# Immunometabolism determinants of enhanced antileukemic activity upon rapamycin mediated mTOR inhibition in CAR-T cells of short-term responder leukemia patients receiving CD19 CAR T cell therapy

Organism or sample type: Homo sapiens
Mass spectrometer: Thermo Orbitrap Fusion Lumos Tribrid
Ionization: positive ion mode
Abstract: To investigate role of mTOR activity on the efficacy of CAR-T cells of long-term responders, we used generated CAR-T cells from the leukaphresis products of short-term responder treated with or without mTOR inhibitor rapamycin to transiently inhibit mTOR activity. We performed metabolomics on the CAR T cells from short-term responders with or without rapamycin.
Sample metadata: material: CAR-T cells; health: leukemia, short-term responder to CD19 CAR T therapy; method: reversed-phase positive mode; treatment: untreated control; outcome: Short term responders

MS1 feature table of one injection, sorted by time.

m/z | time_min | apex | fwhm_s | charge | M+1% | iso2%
110.0087 | 1.72 | 4.1e5 | 44 | - | - | -
386.0470 | 1.72 | 3.8e5 | 6 | - | - | -
230.9826 | 1.72 | 3.0e5 | 4 | - | - | -
349.0541 | 1.73 | 9.9e5 | 8 | - | - | -
340.0024 | 1.75 | 5.1e5 | 4 | - | - | -
151.0539 | 1.77 | 1.8e6 | 2 | - | - | -
281.0118 | 1.77 | 3.7e5 | 11 | - | - | -
241.0234 | 1.78 | 7.1e5 | 12 | - | - | -
182.1627 | 1.78 | 6.9e5 | 5 | - | - | -
208.0440 | 1.78 | 4.0e5 | 6 | - | - | -
114.0264 | 1.78 | 3.9e5 | 3 | - | - | -
348.9555 | 1.78 | 3.2e5 | 12 | - | - | -
216.0329 | 1.78 | 1.7e6 | 6 | 2 | 13 | -
314.0591 | 1.78 | 1.5e6 | 5 | 1 | 8 | -
235.0154 | 1.78 | 1.2e6 | 6 | - | - | -
417.0695 | 1.78 | 8.9e5 | 6 | 1 | 18 | -
133.0433 | 1.78 | 8.8e5 | 6 | - | - | -
113.0202 | 1.78 | 8.2e5 | 6 | - | - | -
415.0803 | 1.78 | 6.1e5 | 6 | 1 | 34 | -
194.1176 | 1.78 | 6.0e5 | 23 | - | - | -
142.0214 | 1.78 | 6.0e5 | 6 | - | - | -
444.0277 | 1.78 | 5.8e5 | 6 | 1 | 44 | -
205.9809 | 1.78 | 5.4e5 | 9 | - | - | -
627.1101 | 1.78 | 5.3e5 | 5 | - | - | -
424.0151 | 1.78 | 5.1e5 | 7 | - | - | -
265.0343 | 1.78 | 5.0e5 | 8 | 1 | 17 | 17
445.0163 | 1.78 | 4.5e5 | 6 | - | - | -
545.0069 | 1.78 | 4.3e5 | 7 | - | - | -
529.0350 | 1.78 | 3.7e5 | 7 | - | - | -
437.0752 | 1.78 | 3.6e5 | 6 | - | - | -
309.9924 | 1.78 | 2.9e5 | 8 | - | - | -
296.9841 | 1.78 | 2.7e5 | 8 | - | - | -
160.0319 | 1.80 | 1.6e6 | 6 | 1 | 5 | -
130.0245 | 1.80 | 1.2e6 | 3 | 1 | 10 | 16
218.0352 | 1.80 | 9.9e5 | 7 | - | - | -
449.0317 | 1.80 | 6.6e5 | 6 | 1 | 15 | 35
123.0804 | 1.80 | 6.3e5 | 12 | 1 | 12 | -
129.0182 | 1.80 | 5.3e5 | 6 | - | - | -
112.0139 | 1.80 | 4.9e5 | 7 | - | - | -
295.0365 | 1.80 | 4.4e5 | 6 | - | - | -
543.9998 | 1.80 | 4.2e5 | 6 | - | - | -
454.0252 | 1.80 | 3.9e5 | 6 | 1 | 18 | 40
295.0080 | 1.80 | 3.1e5 | 9 | - | - | -
313.9870 | 1.80 | 3.1e5 | 9 | - | - | -
695.9931 | 1.80 | 3.0e5 | 5 | 1 | 33 | -
314.5607 | 1.80 | 2.8e5 | 5 | 2 | 44 | -
535.0048 | 1.80 | 2.8e5 | 8 | - | - | -
139.0026 | 1.80 | 2.7e5 | 7 | - | - | -
140.0089 | 1.80 | 1.1e6 | 6 | - | - | -
215.0162 | 1.80 | 1.1e6 | 6 | - | - | -
213.0797 | 1.80 | 5.1e5 | 6 | - | - | -
223.9915 | 1.80 | 5.1e5 | 9 | - | - | -
159.0333 | 1.80 | 3.1e5 | 7 | - | - | -
276.9971 | 1.80 | 3.1e5 | 9 | - | - | -
435.0328 | 1.80 | 3.1e5 | 5 | - | - | -
431.0583 | 1.81 | 7.3e5 | 7 | - | - | -
147.5254 | 1.81 | 6.9e5 | 9 | - | - | -
210.0609 | 1.81 | 5.7e5 | 7 | - | - | -
441.9979 | 1.81 | 4.9e5 | 6 | - | - | -
242.1173 | 1.81 | 4.7e5 | 6 | 1 | 16 | -
150.0477 | 1.81 | 4.6e5 | 7 | - | - | -
459.0100 | 1.82 | 2.9e5 | 8 | 1 | 28 | -
300.0133 | 1.82 | 2.7e5 | 9 | - | - | -
303.9581 | 1.83 | 4.4e5 | 12 | - | - | -
122.0964 | 1.85 | 3.4e5 | 62 | - | - | -
153.0407 | 1.85 | 3.1e5 | 5 | - | - | -
116.9662 | 1.87 | 7.8e5 | 4 | - | - | -
140.9821 | 1.87 | 3.1e5 | 21 | - | - | -
144.9822 | 1.90 | 9.7e5 | 67 | - | - | -
217.1049 | 1.90 | 2.8e5 | 11 | - | - | -
146.9804 | 1.91 | 4.4e5 | 57 | - | - | -
290.1350 | 1.91 | 3.1e5 | 7 | - | - | -
129.0522 | 1.95 | 3.2e5 | 5 | - | - | -
116.9662 | 1.97 | 7.2e5 | 7 | - | - | -
152.0318 | 1.98 | 6.0e5 | 5 | - | - | -
208.1543 | 1.98 | 5.4e5 | 6 | - | - | -
335.0237 | 1.98 | 2.8e5 | 5 | - | - | -
130.9663 | 1.99 | 5.4e5 | 4 | - | - | -
128.0192 | 1.99 | 4.3e5 | 2 | - | - | -
246.9775 | 1.99 | 2.9e5 | 5 | - | - | -
259.0925 | 2.00 | 3.9e5 | 4 | - | - | -
227.9984 | 2.00 | 3.3e5 | 5 | 1 | 20 | 17
274.9723 | 2.00 | 3.2e5 | 5 | - | - | -
229.9748 | 2.01 | 4.9e5 | 5 | - | - | -
123.0440 | 2.01 | 4.4e5 | 3 | - | - | -
198.1576 | 2.01 | 3.6e5 | 6 | - | - | -
136.0757 | 2.02 | 1.4e6 | 5 | - | - | -
190.9931 | 2.02 | 3.2e5 | 95 | - | - | -
165.0546 | 2.03 | 1.4e6 | 5 | 1 | 20 | -
137.0791 | 2.03 | 3.7e5 | 6 | - | - | -
147.0441 | 2.03 | 3.3e5 | 6 | - | - | -
119.0491 | 2.03 | 2.9e5 | 5 | - | - | -
128.9508 | 2.05 | 1.0e6 | 14 | - | - | -
130.9664 | 2.05 | 6.7e5 | 7 | - | - | -
608.0888 | 2.06 | 4.1e5 | 20 | 1 | 22 | -
113.0345 | 2.06 | 2.8e5 | 5 | - | - | -
326.0568 | 2.07 | 2.8e5 | 8 | - | - | -
308.0820 | 2.08 | 1.7e6 | 7 | 2 | 25 | -
217.9596 | 2.08 | 2.8e5 | 21 | - | - | -
116.9661 | 2.09 | 8.6e5 | 5 | - | - | -
